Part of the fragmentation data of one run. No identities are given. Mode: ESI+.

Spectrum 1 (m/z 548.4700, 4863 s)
        idx mass/charge   rel. int.
          1    305.2674          91
          2    359.4424          54
          3    385.4405          61
          4    418.2351          74
          5    437.0924          53
          6    461.3918          55
          7    463.2635         105
          8    475.4480         677
          9    476.3682          62
         10    478.5074          73
         11    488.4414          73
         12    489.2988          89
         13    490.4098          80
         14    491.3260          58
         15    493.2040          66
         16    502.5101          55
         17    504.5190          59
         18    506.7542          64
         19    512.5453          84
         20    513.5438         138
         21    530.5840        1000
         22    531.5188         734

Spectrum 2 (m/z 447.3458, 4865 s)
        idx mass/charge   rel. int.
          1     85.0702         111
          2     99.0511         120
          3    141.1035         561
          4    148.9943          48
          5    289.0681        1000
          6    307.1977         313
          7    429.3633          32
          8    431.0952          64

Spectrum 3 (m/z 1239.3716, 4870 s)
        idx mass/charge   rel. int.
          1    411.6750         142
          2    450.7979         164
          3    545.3693          95
          4    590.5012          85
          5    658.6150          95
          6    813.8785         170
          7    817.8779         185
          8    862.5653         108
          9    869.3170          86
         10    894.7957         147
         11   1038.0587         137
         12   1051.0560          85
         13   1097.6031         122
         14   1151.4255         152
         15   1154.8591         230
         16   1179.1061         603
         17   1182.0911         101
         18   1203.2058         295
         19   1207.2136         166
         20   1218.0057         135
         21   1221.2533        1000
         22   1222.5887         383

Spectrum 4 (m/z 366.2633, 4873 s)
        idx mass/charge   rel. int.
          1     92.0925         395
          2     95.0849         595
          3    101.0590         487
          4    131.9907         386
          5    239.1862         499
          6    281.9358         324
          7    284.2950         526
          8    321.2994         653
          9    330.2087         590
         10    331.7133         389
         11    348.2177        1000

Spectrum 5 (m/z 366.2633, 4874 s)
        idx mass/charge   rel. int.
          1    137.0938          37
          2    209.0201          33
          3    212.2644          46
          4    234.2404          83
          5    240.2357          68
          6    249.2981          54
          7    252.2292          88
          8    265.3032          33
          9    270.1881          52
         10    278.2836          73
         11    279.0337          40
         12    281.3139          37
         13    285.2766          45
         14    296.3640          62
         15    303.1452          34
         16    306.2669         168
         17    308.2511         170
         18    309.2330          78
         19    322.1346          90
         20    331.2930          84
         21    348.3477        1000
         22    349.3580         435

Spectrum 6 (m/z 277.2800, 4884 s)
        idx mass/charge   rel. int.
          1    123.1013          10
          2    132.1511         360
          3    146.1720        1000
          4    163.2073          11
          5    203.1421          44
          6    217.2295          18
          7    221.1412          27
          8    231.2719          13
          9    235.2214          41
         10    259.1736         139
         11    260.1866          24

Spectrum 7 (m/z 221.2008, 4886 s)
        idx mass/charge   rel. int.
          1    160.9261          20
          2    165.0539           6
          3    221.2004        1000

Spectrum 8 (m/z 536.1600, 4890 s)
        idx mass/charge   rel. int.
          1    147.0650          22
          2    149.0444         400
          3    167.0549         117
          4    221.0835          98
          5    223.0628          98
          6    225.0426          22
          7    239.0941          55
          8    281.0503         593
          9    297.0810          25
         10    299.0609        1000
         11    320.9189          26
         12    322.9142          13
         13    326.9638          34
         14    341.0167          80
         15    344.9753         116
         16    355.0674          15
         17    359.0276         161
         18    415.0353         546
         19    417.8558          69
         20    451.8610          20
         21    476.8686         152
         22    503.1051         107

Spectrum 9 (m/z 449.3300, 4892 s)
        idx mass/charge   rel. int.
          1     85.0870         114
          2    141.0411         286
          3    142.1151         414
          4    143.1429          74
          5    193.1393          52
          6    289.2416         201
          7    290.2479         637
          8    291.2355         428
          9    307.3041          53
         10    308.3679         116
         11    309.2110         183
         12    353.2018          62
         13    361.4107          46
         14    365.3059          59
         15    373.1479          55
         16    389.4568         206
         17    391.3659         175
         18    392.3460          40
         19    407.4131          86
         20    431.4422        1000
         21    432.3871         190
         22    433.2877          87

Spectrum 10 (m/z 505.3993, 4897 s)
        idx mass/charge   rel. int.
          1    281.1860         103
          2    282.0747          56
          3    283.0702          44
          4    335.3756          41
          5    393.4292          38
          6    403.3326          46
          7    417.0775          58
          8    419.4307          64
          9    420.1388          45
         10    428.2935          60
         11    431.2978          64
         12    441.4873          39
         13    446.3893          63
         14    447.4012          87
         15    462.3127          36
         16    464.4990          42
         17    469.4914         170
         18    470.4736          51
         19    487.4667        1000
         20    488.4554         212
         21    489.2351          38
         22    496.8603         152

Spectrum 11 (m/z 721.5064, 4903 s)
        idx mass/charge   rel. int.
          1    184.1311         252
          2    353.4171          89
          3    437.4419         115
          4    469.2308          97
          5    580.6343          86
          6    594.5286          98
          7    595.5416         319
          8    597.7683         123
          9    606.7745         107
         10    619.7610         118
         11    626.1511          85
         12    645.7510         103
         13    661.2666         373
         14    661.9570         128
         15    663.7510          93
         16    675.8517         140
         17    677.6345         117
         18    685.4012         145
         19    686.4349         106
         20    702.7201         243
         21    703.8287        1000
         22    704.6940         443

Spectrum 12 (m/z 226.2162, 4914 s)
        idx mass/charge   rel. int.
          1     83.0645          12
          2     99.1266          24
          3    100.1209         236
          4    123.1616          63
          5    126.1378          18
          6    127.1132          15
          7    141.1093         236
          8    150.1295         235
          9    151.0574          18
         10    153.0229          17
         11    155.1750          77
         12    166.1102         863
         13    167.1891        1000
         14    168.1426          34
         15    183.1210          11
         16    184.1364          73
         17    185.0770          43
         18    192.2177          16
         19    194.2119          17
         20    198.2318          31
         21    208.1591         316
         22    209.2113         203

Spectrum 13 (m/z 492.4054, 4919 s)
        idx mass/charge   rel. int.
          1    323.2477          62
          2    325.4030          58
          3    343.3090         159
          4    380.3114          78
          5    382.3351          57
          6    404.3769          91
          7    407.0776          78
          8    431.7243          59
          9    432.4264         214
         10    433.4032          98
         11    434.5332         171
         12    435.3638          76
         13    436.2447          61
         14    437.3888          56
         15    446.5480         103
         16    447.4311         420
         17    448.5033          84
         18    462.9477         115
         19    474.5712        1000
         20    475.4273         550
         21    476.4357          89
         22    484.1052         120

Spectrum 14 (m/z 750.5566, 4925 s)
        idx mass/charge   rel. int.
          1    364.3322         837
          2    365.2518          99
          3    386.7419         128
          4    387.4333         418
          5    390.3853         714
          6    392.4441         295
          7    508.4274          72
          8    609.7370         166
          9    626.7870         235
         10    630.8033          72
         11    663.8331          90
         12    665.4967         183
         13    690.6453         181
         14    691.6841         112
         15    692.7795         189
         16    697.3639          68
         17    707.6244         120
         18    714.2620         122
         19    731.9791         260
         20    732.7305        1000
         21    733.9432         335
         22    741.5317          69

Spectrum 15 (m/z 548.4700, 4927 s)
        idx mass/charge   rel. int.
          1    120.9939        1000
          2    209.7748         818
          3    226.1183         809
          4    236.8009         840
          5    252.2344         775
          6    260.0547         764
          7    305.1392         812
          8    307.7982         779
          9    412.8930         824
         10    463.2899         805
         11    535.0362         859
         12    548.4676         963

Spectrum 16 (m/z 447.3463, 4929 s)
        idx mass/charge   rel. int.
          1     85.1057         101
          2     99.0641         110
          3    141.0639         596
          4    149.0392          44
          5    287.0402          17
          6    289.1499        1000
          7    307.1324         304
          8    429.3967          38
          9    430.2458          14
         10    431.2116          72

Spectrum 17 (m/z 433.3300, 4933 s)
        idx mass/charge   rel. int.
          1     99.0518          95
          2    127.1291         260
          3    141.1205         229
          4    149.0933          68
          5    208.9498         131
          6    211.0305         128
          7    275.1342         448
          8    289.1400         424
          9    293.2124         115
         10    307.2140         195
         11    319.0581          98
         12    320.9545        1000
         13    321.9132         112
         14    322.9510         849
         15    323.9789          63
         16    345.1760          53
         17    373.2992          65
         18    375.2307          45
         19    389.2847          49
         20    397.2576          58
         21    415.3367         482
         22    416.3905         240

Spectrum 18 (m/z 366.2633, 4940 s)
        idx mass/charge   rel. int.
          1    222.2690          40
          2    232.2906          38
          3    239.2898          50
          4    248.1840          54
          5    250.3173          47
          6    253.1481          41
          7    265.1770          64
          8    268.2960          79
          9    278.3230          37
         10    304.0365          38
         11    306.2219         269
         12    307.1859         100
         13    308.3224         164
         14    309.1316          58
         15    320.3891          53
         16    322.3117         125
         17    324.3954         128
         18    330.3195          74
         19    331.2578         153
         20    338.2089          82
         21    348.3131        1000
         22    349.3663         525

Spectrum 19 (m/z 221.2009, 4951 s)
        idx mass/charge   rel. int.
          1    160.9260          19
          2    161.9287           6
          3    165.0539           7
          4    179.1062           7
          5    193.1212           6
          6    221.2003        1000

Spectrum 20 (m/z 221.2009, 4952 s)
        idx mass/charge   rel. int.
          1     95.1341          36
          2    104.1202          62
          3    133.1243          16
          4    147.1045          33
          5    149.1805          55
          6    150.1420          35
          7    151.1622          24
          8    153.0125          45
          9    161.0953         217
         10    162.1389          68
         11    165.1523         195
         12    175.1377         400
         13    179.1101         444
         14    191.0998          30
         15    192.1878          53
         16    193.1628         140
         17    203.1343        1000
         18    204.1087         121
         19    206.0945          56

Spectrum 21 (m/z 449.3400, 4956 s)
        idx mass/charge   rel. int.
          1     85.1221         127
          2    141.0986         381
          3    142.0744         199
          4    143.1289          66
          5    165.1374          58
          6    275.3192          56
          7    277.1909          58
          8    289.1200         168
          9    290.2334         565
         10    291.2311         602
         11    307.3081          95
         12    308.3664         148
         13    309.3262         215
         14    361.4338          62
         15    389.2874         275
         16    390.1685          59
         17    391.2927         218
         18    413.2842         120
         19    421.4463          57
         20    431.4344        1000
         21    432.2871         170
         22    433.2484         120

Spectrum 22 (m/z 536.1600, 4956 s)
        idx mass/charge   rel. int.
          1    147.0651          26
          2    149.0444         450
          3    167.0550         116
          4    221.0836          95
          5    223.0630         104
          6    225.0422          21
          7    239.0943          58
          8    281.0504         604
          9    297.0811          23
         10    299.0610        1000
         11    320.9190          31
         12    326.9641          37
         13    341.0168          86
         14    344.9753         134
         15    355.0683          22
         16    358.8430          23
         17    359.0275         159
         18    415.0354         556
         19    417.8559         123
         20    451.8614          33
         21    476.8688         238
         22    503.1057          93

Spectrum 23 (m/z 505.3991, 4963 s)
        idx mass/charge   rel. int.
          1    209.0668          49
          2    281.1360          51
          3    282.1306          57
          4    283.1421          73
          5    291.2683          45
          6    325.7396          51
          7    329.2191          48
          8    359.3944          50
          9    393.3161          73
         10    417.2826          94
         11    420.3487          71
         12    433.5163          47
         13    443.5319          63
         14    445.4353         197
         15    447.4174         135
         16    448.4651          48
         17    461.5460          54
         18    463.4169          70
         19    487.5188        1000
         20    488.5425         220
         21    489.5430          51
         22    497.2200         281

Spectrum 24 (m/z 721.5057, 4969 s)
        idx mass/charge   rel. int.
          1    184.1404         329
          2    353.3885         162
          3    535.5702         136
          4    580.6238         148
          5    595.5256         484
          6    597.6642         162
          7    605.1968         134
          8    619.7007         161
          9    633.7821         143
         10    636.4718         189
         11    661.6868         437
         12    662.7756         124
         13    663.6230         319
         14    675.1467         176
         15    675.8015         157
         16    684.9235         129
         17    685.9523         176
         18    702.8542         286
         19    703.6740        1000
         20    704.5724         675
         21    705.5941         138
         22    712.6969         189

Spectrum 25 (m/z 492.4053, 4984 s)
        idx mass/charge   rel. int.
          1    343.1251         269
          2    378.2717          67
          3    380.3868          69
          4    386.2863          61
          5    404.1741          77
          6    405.2890         107
          7    407.2818          91
          8    419.3133          67
          9    429.3385         106
         10    432.3167         172
         11    433.2936         193
         12    434.3294         171
         13    435.3456         151
         14    446.4731         183
         15    447.4242         729
         16    449.1779         141
         17    450.7407         100
         18    457.3724          73
         19    464.7884          64
         20    474.4582        1000
         21    475.3051         617
         22    483.7686         193

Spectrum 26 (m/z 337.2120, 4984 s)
        idx mass/charge   rel. int.
          1     95.0849         646
          2    100.1119         307
          3    109.1009        1000
          4    111.1159         298
          5    118.8916         272
          6    121.1003         608
          7    123.0784         529
          8    123.1168         697
          9    135.1130         408
         10    137.0953         349
         11    137.1322         523
         12    137.9975         299
         13    147.1163         418
         14    149.0997         386
         15    151.1469         365
         16    162.0178         328
         17    179.1434         311
         18    238.2340         403
         19    249.1427         397
         20    252.2308         432
         21    257.8118         339
         22    261.0348         323

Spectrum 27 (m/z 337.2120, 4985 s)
        idx mass/charge   rel. int.
          1    123.1444          68
          2    166.1999          37
          3    191.2475          37
          4    193.1735          64
          5    211.2683          57
          6    223.2064          47
          7    233.2748          39
          8    234.9306          53
          9    251.1779          49
         10    263.3086          97
         11    264.2652          57
         12    266.3164          42
         13    277.2691         279
         14    278.7069          46
         15    279.3264          79
         16    283.3246          35
         17    291.3089          92
         18    293.2029          60
         19    295.1669         146
         20    309.2193          66
         21    319.3765        1000
         22    320.3668         108

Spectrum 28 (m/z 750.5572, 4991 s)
        idx mass/charge   rel. int.
          1    184.0838          88
          2    359.3915          80
          3    364.3692         779
          4    365.3890         108
          5    387.2829         670
          6    390.3171         463
          7    392.3777         330
          8    517.3823          90
          9    609.7289         192
         10    617.7661          89
         11    626.8193         453
         12    652.9220          90
         13    663.6345          83
         14    665.0076         103
         15    674.5623         177
         16    690.6074         317
         17    694.6162          89
         18    707.7140         112
         19    715.8636         148
         20    720.6537          78
         21    732.5441        1000
         22    733.6414         639

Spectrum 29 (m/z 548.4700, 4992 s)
        idx mass/charge   rel. int.
          1    118.9898         440
          2    120.9945         502
          3    123.1156         513
          4    133.0857        1000
          5    150.0519         429
          6    239.1269         425
          7    302.3261         442

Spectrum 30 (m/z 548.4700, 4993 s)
        idx mass/charge   rel. int.
          1    306.2326          86
          2    339.3607          78
          3    362.3611         103
          4    417.3990          73
          5    461.4151         137
          6    463.3388         110
          7    471.4218         160
          8    472.4415         135
          9    474.8744          89
         10    475.5805         549
         11    488.5294         316
         12    489.3904         274
         13    490.4036         211
         14    491.2404          83
         15    492.2344          82
         16    504.4403          93
         17    512.6819         133
         18    513.6619         106
         19    529.8705         173
         20    530.6132        1000
         21    531.4601         978
         22    532.2633         198

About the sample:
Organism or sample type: Homo sapiens
Acquired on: LTQ Orbitrap Velos
Preparation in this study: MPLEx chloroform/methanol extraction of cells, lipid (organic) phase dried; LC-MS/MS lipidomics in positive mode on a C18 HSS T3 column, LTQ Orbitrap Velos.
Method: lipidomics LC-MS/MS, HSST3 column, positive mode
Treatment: mock infection (control)
Material: primary lung fibroblasts
Time: 48 h
Study: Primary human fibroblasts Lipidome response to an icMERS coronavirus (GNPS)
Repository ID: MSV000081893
